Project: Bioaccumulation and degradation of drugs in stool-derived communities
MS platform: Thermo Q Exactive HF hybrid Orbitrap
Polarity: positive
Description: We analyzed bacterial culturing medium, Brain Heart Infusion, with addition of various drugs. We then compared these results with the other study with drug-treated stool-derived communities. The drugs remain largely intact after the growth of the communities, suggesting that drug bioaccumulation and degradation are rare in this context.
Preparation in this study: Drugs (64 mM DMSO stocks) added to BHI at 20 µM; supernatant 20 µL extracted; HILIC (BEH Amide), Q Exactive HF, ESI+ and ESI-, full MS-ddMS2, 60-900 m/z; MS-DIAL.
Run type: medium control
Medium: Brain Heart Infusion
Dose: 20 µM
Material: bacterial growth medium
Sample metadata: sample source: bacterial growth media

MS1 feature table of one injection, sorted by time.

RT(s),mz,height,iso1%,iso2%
174,764.3645,6.3e5,-,-
174,386.2039,6.3e5,-,-
174,318.2028,5.9e5,-,-
174,257.1608,5.7e5,-,-
174,265.1947,4.8e5,-,-
174,460.2517,4.6e5,-,-
174,329.0052,3.7e5,-,-
174,182.9852,3.5e5,-,-
174,448.2767,3.4e5,-,-
174,346.2088,3.3e5,-,-
174,531.3132,3.3e5,-,-
174,338.1823,4.0e6,18,-
174,205.0820,4.0e6,8,-
174,328.1062,3.3e6,-,-
174,163.0714,3.3e6,-,-
174,259.1401,3.2e6,12,-
174,189.1346,2.9e6,-,-
174,74.0241,2.6e6,-,-
174,201.0870,2.0e6,-,-
174,382.6860,1.8e6,49,-
174,631.2758,1.5e6,-,-
174,545.2556,9.3e5,-,-
174,406.1820,8.7e5,-,-
174,802.4455,8.6e5,43,-
174,368.6977,7.5e5,-,-
174,188.1393,7.4e5,-,-
174,187.0714,7.0e5,-,-
174,323.1448,6.6e5,-,-
174,522.2660,6.4e5,-,-
174,275.1352,5.9e5,-,-
174,621.8185,5.4e5,-,-
174,388.1824,5.3e5,-,-
174,543.8190,5.1e5,90,-
174,263.6347,5.1e5,-,-
174,401.1780,5.0e5,-,-
174,363.2007,4.7e5,-,-
174,700.3259,4.3e5,-,-
174,383.1664,4.2e5,-,-
174,725.3597,4.2e5,-,-
174,240.0971,4.1e5,-,-
174,418.1933,4.0e5,-,-
174,377.1667,3.7e5,-,-
174,353.2117,3.7e5,-,-
175,646.6617,4.5e6,78,-
175,310.1762,4.0e6,17,-
175,178.0710,3.5e6,-,-
175,373.1718,3.2e6,-,-
175,204.0980,2.7e6,-,-
175,405.7112,1.4e6,44,-
175,208.0817,9.6e5,-,-
175,485.7720,9.2e5,62,-
175,556.2986,7.9e5,-,-
175,306.1295,7.5e5,-,-
175,339.1400,5.4e5,-,-
175,350.1560,5.4e5,-,-
175,523.2254,5.4e5,-,-
175,304.6517,5.1e5,-,-
175,264.1078,5.0e5,-,-
175,728.6954,4.9e5,87,-
175,125.0710,4.8e5,-,-
175,449.1880,4.6e5,-,-
175,581.8151,4.6e5,-,-
175,401.7266,4.5e5,-,-
175,317.1456,4.4e5,-,-
175,886.4160,4.0e5,-,-
175,235.0925,4.1e6,-,-
175,157.1084,3.9e6,11,-
175,295.1137,3.6e6,12,-
175,282.1183,3.5e6,-,-
175,324.0593,3.1e6,-,-
175,133.5843,2.2e6,-,-
175,250.0922,1.8e6,-,-
175,220.0816,1.7e6,-,-
175,192.0867,1.6e6,-,-
175,274.1035,1.4e6,-,-
175,259.0925,1.2e6,-,-
175,561.2513,1.2e6,25,-
175,408.2092,1.1e6,-,-
175,112.0508,9.7e5,-,-
175,411.1614,7.5e5,-,-
175,222.0972,7.1e5,-,-
175,279.1189,6.1e5,-,-
175,555.2047,5.9e5,-,-
175,389.2153,5.3e5,-,-
175,590.2989,5.0e5,76,-
175,666.9971,4.9e5,-,-
175,546.2880,4.7e5,-,-
175,171.1127,3.5e5,-,-
175,305.1455,3.2e6,-,-
175,262.1035,2.2e6,-,-
175,161.1285,1.8e6,-,-
175,238.0922,1.4e6,-,-
175,231.0977,1.3e6,-,-
175,309.1291,1.1e6,-,-
175,253.0854,9.0e5,-,-
175,292.1028,8.2e5,-,-
175,344.2007,7.8e5,-,-
175,378.1510,7.0e5,-,-
175,249.1448,6.6e5,-,-
175,347.1561,5.6e5,-,-
175,388.2308,5.1e5,-,-
175,264.1192,5.0e5,-,-
175,353.1556,4.8e5,-,-
175,323.6652,3.9e5,-,-
175,197.0923,3.8e5,-,-
175,448.2039,3.2e5,-,-
176,143.1054,3.8e6,-,-
176,253.1296,3.5e6,16,-
176,303.2027,2.9e6,-,-
176,136.5896,2.7e6,-,-
176,285.2034,2.2e6,-,-
176,646.3233,1.5e6,-,-
176,381.7109,8.4e5,-,-
176,404.2505,8.1e5,-,-
176,436.2406,7.1e5,-,-
176,389.1665,6.9e5,-,-
176,435.1724,6.7e5,-,-
176,277.6561,6.2e5,-,-
176,322.1799,5.9e5,-,-
176,481.1599,5.7e5,-,-
176,395.2039,4.4e5,-,-
176,445.2772,3.6e5,-,-
176,272.1718,4.3e6,-,-
176,364.0654,3.3e6,-,-
176,234.1084,3.1e6,-,-
176,157.0744,3.1e6,-,-
176,476.1989,3.1e6,26,-
176,129.1023,1.3e6,-,-
176,589.3098,1.3e6,-,-
176,695.6735,1.2e6,102,-
176,361.2196,1.1e6,-,-
176,361.2081,9.5e5,-,-
176,221.0768,9.0e5,-,-
176,83.0608,9.0e5,-,-
176,152.0566,8.4e5,-,-
176,251.1916,8.2e5,-,-
176,400.7189,7.2e5,-,-
176,93.0451,6.6e5,-,-
176,195.1233,6.4e5,-,-
176,440.2382,6.4e5,-,-
176,82.0533,4.3e5,-,-
176,342.1772,4.3e5,-,-
176,321.6822,3.9e5,-,-
177,446.2608,3.9e6,15,-
177,257.1973,2.1e6,-,-
177,118.0653,1.7e6,-,-
177,261.1194,1.6e6,-,-
177,400.2305,1.6e6,-,-
177,675.2833,1.5e6,-,-
177,416.2620,1.3e6,-,-
177,315.2027,1.3e6,-,-
177,260.1718,1.1e6,-,-
177,193.0819,1.0e6,-,-
177,95.0607,1.0e6,-,-
177,408.2343,8.1e5,-,-
177,427.2301,7.8e5,-,-
177,290.2074,6.9e5,-,-
177,265.2388,6.7e5,-,-
177,533.2934,6.1e5,-,-
177,421.1860,5.3e5,-,-
177,111.0556,4.8e5,-,-
177,476.2716,4.8e5,-,-
177,249.1577,3.6e5,-,-
177,158.0925,3.4e6,-,-
177,457.2771,2.4e6,-,-
177,336.1402,1.4e6,-,-
177,675.3306,1.4e6,46,-
177,252.1344,1.2e6,-,-
177,112.0872,8.3e5,-,-
177,175.7702,7.2e5,-,-
177,322.7084,1.2e6,-,-
177,315.7129,8.7e5,-,-
177,241.1295,8.6e5,-,-
177,174.4715,6.5e5,-,-
177,539.7672,5.6e5,-,-
178,582.3018,1.1e6,66,-
178,174.1351,1.0e6,-,-
178,102.0916,7.8e5,-,-
178,146.6140,7.0e5,-,-
178,147.6141,6.3e5,-,-
178,258.1870,5.9e5,-,-
178,734.8723,5.6e5,-,-
178,335.1565,5.1e5,-,-
178,113.0712,4.4e5,-,-
178,138.1366,2.6e6,-,-
178,372.2242,2.6e6,-,-
178,263.0875,2.5e6,-,-
178,293.2184,2.3e6,-,-
178,317.1933,2.1e6,-,-
178,577.2472,1.8e6,-,-
178,669.3513,1.2e6,63,-
178,112.0759,1.1e6,-,-
178,611.3041,1.1e6,-,-
178,438.7363,1.0e6,-,-
178,92.1314,9.2e5,-,-
178,131.0835,8.3e5,-,-
178,440.2144,5.7e5,-,-
178,458.2787,5.1e5,-,-
178,329.1935,4.9e5,-,-
178,275.1789,4.8e5,-,-
178,572.3401,4.8e5,-,-
178,261.6610,4.7e5,-,-
178,207.6268,4.3e5,-,-
179,430.2414,4.4e6,18,15
179,257.2336,4.0e6,-,-
179,490.2148,3.8e6,22,-
179,247.6580,3.5e6,-,-
179,213.0983,3.2e6,-,-
179,289.1871,3.1e6,-,-
179,396.2370,3.0e6,58,-
179,360.2241,1.7e6,-,-
179,70.0657,1.5e6,-,-
179,313.1868,1.4e6,-,-
179,191.0663,8.8e5,-,-
179,301.1870,7.5e5,-,-
179,85.0652,7.5e5,-,-
179,220.0929,5.4e5,-,-
179,431.2611,5.1e5,-,-
179,398.2400,4.6e5,-,-
179,298.1817,3.4e5,-,-
179,494.3087,2.9e6,29,-
179,257.1245,2.7e6,-,-
179,533.2744,1.2e6,-,-
179,411.2167,1.1e6,-,-
179,257.1792,8.8e5,-,-
179,231.6227,8.5e5,-,-
179,493.1782,8.1e5,-,-
179,219.1471,6.5e5,-,-
179,649.3540,6.4e5,-,-
179,475.2875,6.3e5,-,-
179,311.8628,5.8e5,-,-
179,80.0499,5.4e5,-,-
179,82.0656,5.1e5,-,-
179,97.0763,4.7e5,-,-
179,461.2720,4.5e5,-,-
179,99.0920,4.4e5,-,-
179,61.5384,4.2e5,-,-
179,391.1461,2.4e6,-,-
179,391.2007,1.8e6,18,-
179,285.1194,1.6e6,-,-
179,558.3247,1.1e6,-,-
179,447.2567,1.1e6,-,-
179,347.2042,1.1e6,-,-
179,695.3422,9.6e5,52,-
179,477.7512,7.5e5,86,-
179,402.2346,5.9e5,-,-
179,633.3449,5.9e5,-,-
179,64.0327,5.8e5,-,-
179,331.1975,4.5e5,-,-
179,587.2921,4.4e5,-,-
179,127.0867,4.4e5,-,-
179,439.5898,4.3e5,-,-
179,406.2186,3.7e5,-,-
179,443.2615,3.4e5,-,-
180,321.1405,3.4e6,11,-
180,319.1976,2.7e6,-,-
180,262.1034,1.6e6,-,-
180,522.7643,1.6e6,51,-
180,657.3281,1.5e6,80,-
180,662.8229,1.5e6,78,-
180,375.1987,1.5e6,-,-
180,260.0530,1.1e6,-,-
180,267.1565,7.2e5,-,-
180,534.2519,7.0e5,-,-
180,249.0717,6.0e5,-,-
180,406.1571,5.4e5,-,-
180,344.7215,5.3e5,-,-
180,474.2555,4.8e5,-,-
180,467.2915,3.9e5,-,-
180,64.0884,3.3e5,-,-
180,347.1927,3.5e6,15,-
180,208.6527,3.5e6,15,-
180,318.1298,1.7e6,-,-
180,222.6557,1.5e6,17,-
180,219.1340,1.3e6,-,-
180,416.2981,1.2e6,-,-
180,473.2724,1.1e6,16,-
180,416.2255,1.1e6,-,-
180,314.1462,1.0e6,-,-
180,662.3183,9.6e5,-,-
180,221.0768,9.2e5,-,-
180,578.7963,9.1e5,68,-
180,225.6448,7.4e5,-,-
180,588.2922,6.1e5,-,-
180,226.0823,5.6e5,-,-
180,458.2374,5.5e5,-,-
180,340.1977,5.4e5,-,-
180,258.1745,4.1e5,-,-
180,530.7943,3.8e5,-,-
180,353.1751,3.5e5,-,-
180,318.1771,3.2e5,-,-
181,266.1787,2.8e6,28,-
181,333.1881,1.9e6,-,-
181,251.1665,1.9e6,20,-
181,319.1613,1.8e6,-,-
181,388.2919,1.7e6,-,-
181,194.6496,1.6e6,17,-
181,489.2664,1.3e6,-,-
181,294.1481,1.2e6,-,-
181,523.7529,1.0e6,-,-
181,230.1681,7.9e5,-,-
181,349.2070,7.8e5,33,-
181,429.2457,6.9e5,-,-
181,244.1716,6.9e5,-,-
181,322.1543,6.8e5,-,-
181,376.1460,5.7e5,-,-
181,233.1245,5.6e5,-,-
181,418.2295,4.9e5,-,-
181,445.3135,4.8e5,-,-
181,279.6773,4.8e5,-,-
181,459.3291,4.6e5,-,-
181,548.2929,4.1e5,-,-
181,256.6450,3.8e5,-,-
181,356.1930,3.4e5,-,-
181,431.2365,3.3e5,-,-
181,377.1304,4.0e6,14,-
181,270.1197,3.2e6,9,-
181,649.8198,1.8e6,59,-
181,338.5128,1.8e6,54,-
181,467.7409,1.6e6,39,-
181,346.2085,1.2e6,-,-
181,163.1078,1.1e6,-,-
181,215.6480,8.9e5,-,-
181,405.2102,7.8e5,-,-
181,654.3575,7.7e5,36,-
181,409.7344,6.6e5,39,-
181,374.2148,6.5e5,-,-
181,287.2443,6.3e5,-,-
181,287.6725,5.6e5,-,-
181,323.2004,4.8e5,-,-
181,349.2171,4.6e5,-,-
181,434.2380,4.2e5,-,-
181,342.1409,4.1e5,-,-
181,258.1451,3.6e5,-,-
181,361.1830,1.7e6,-,-
181,377.2030,1.0e6,-,-
181,277.1506,1.0e6,-,-
181,244.1240,7.6e5,-,-
181,237.1759,7.0e5,-,-
181,473.3448,6.4e5,-,-
181,315.6878,5.1e5,-,-
181,448.2402,4.8e5,-,-
181,525.3149,4.8e5,-,-
181,294.6893,4.4e5,-,-
181,803.3780,4.3e5,-,-
181,459.2559,3.8e5,-,-
181,287.6809,3.7e5,-,-
182,397.2560,4.4e6,19,-
182,387.7127,2.0e6,42,-
182,199.1316,1.9e6,14,-
182,325.1476,1.3e6,29,-
182,271.1038,1.3e6,-,-
182,551.2314,1.2e6,16,-
182,205.1184,1.2e6,-,-
182,360.1990,7.9e5,-,-
182,414.2171,7.1e5,50,-
182,526.7728,7.0e5,70,-
182,273.1736,6.5e5,-,-
182,618.3099,6.5e5,-,-
182,489.1150,6.0e5,-,-
182,287.1772,5.8e5,-,-
182,298.6849,5.0e5,-,-
182,258.6790,4.8e5,-,-
182,363.1988,4.5e5,-,-
182,408.2095,4.5e5,-,-
182,390.2103,4.1e5,-,-
182,286.6849,4.1e5,-,-
182,542.7733,3.8e5,-,-
182,292.1637,3.4e5,-,-
182,301.6848,3.4e5,-,-
182,373.6826,3.3e5,-,-
182,591.2939,4.3e6,65,-
182,289.1620,3.5e6,13,22
182,290.1460,3.4e6,-,-
182,201.6449,1.4e6,-,-
182,295.1502,1.3e6,15,-
182,335.1926,1.3e6,15,-
182,404.2272,1.3e6,26,-
182,376.2192,1.1e6,-,-
182,213.2075,9.5e5,-,-
182,432.2203,9.3e5,-,-
182,332.1930,8.9e5,-,-
182,252.1626,7.8e5,-,-
182,402.2827,7.4e5,-,-
182,383.2404,7.3e5,29,-
182,391.1936,6.1e5,-,-
182,307.2053,6.0e5,29,-
182,272.6821,5.8e5,-,-
182,319.1727,5.4e5,-,-
182,294.6768,5.0e5,-,-
182,366.2130,5.0e5,-,-
182,238.1551,3.6e5,-,-
182,433.2404,3.5e5,-,-
183,404.2142,4.0e6,13,-
183,517.3348,3.0e6,25,-
183,518.2654,1.9e6,59,-
183,362.2036,1.7e6,-,-
183,363.1876,1.3e6,15,-
183,374.2764,1.2e6,17,-
183,187.6418,1.0e6,-,-
